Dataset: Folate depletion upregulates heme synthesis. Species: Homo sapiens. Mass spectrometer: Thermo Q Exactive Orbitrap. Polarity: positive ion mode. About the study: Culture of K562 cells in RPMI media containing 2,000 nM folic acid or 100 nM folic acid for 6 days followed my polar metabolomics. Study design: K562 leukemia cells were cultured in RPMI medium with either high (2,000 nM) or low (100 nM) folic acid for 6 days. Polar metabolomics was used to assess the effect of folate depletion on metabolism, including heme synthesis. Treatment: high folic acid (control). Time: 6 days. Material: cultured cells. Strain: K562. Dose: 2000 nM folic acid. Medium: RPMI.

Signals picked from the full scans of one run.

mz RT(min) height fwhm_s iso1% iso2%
355.155 13.73 2.3e5 81 - -
216.632 13.76 9.5e4 22 - -
511.098 13.80 1.2e5 13 - -
571.983 13.84 1.2e5 9 - -
123.594 13.84 9.5e4 15 - -
991.313 13.84 9.4e4 11 - -
779.883 13.87 1.5e5 9 - -
932.942 13.91 9.7e4 11 - -
317.062 13.95 4.2e5 15 16 -
84.081 13.95 2.9e5 20 - -
191.077 13.95 2.2e5 22 - -
155.127 13.98 6.3e5 20 - -
137.104 13.98 3.6e5 20 - -
129.102 13.98 2.6e5 20 - -
169.095 13.98 2.5e5 22 - -
358.201 13.98 1.0e5 17 - -
659.518 14.02 1.1e5 15 - -
218.187 14.09 4.7e5 79 - -
553.208 14.09 9.2e4 18 - -
175.072 14.16 9.7e4 28 - -
202.922 14.31 1.3e5 61 - -
162.929 14.31 1.1e5 81 - -
660.056 14.31 9.7e4 9 - -
70.065 14.35 1.5e5 9 - -
245.113 14.38 1.6e5 26 - -
779.519 14.38 1.4e5 20 - -
175.111 14.45 1.0e6 13 - -
129.139 14.45 9.9e5 87 10 -
175.108 14.45 3.3e5 17 - -
175.105 14.45 2.0e5 20 - -
258.110 14.45 1.2e5 15 - -
175.126 14.49 6.8e5 24 - -
70.065 14.49 4.6e5 9 - -
175.137 14.49 1.2e5 24 - -
235.048 14.49 1.1e5 26 - -
215.223 14.53 2.0e5 341 - -
238.115 14.53 1.7e5 22 - -
254.093 14.53 1.5e5 26 - -
119.086 14.53 1.5e5 159 - -
415.177 14.53 1.4e5 15 - -
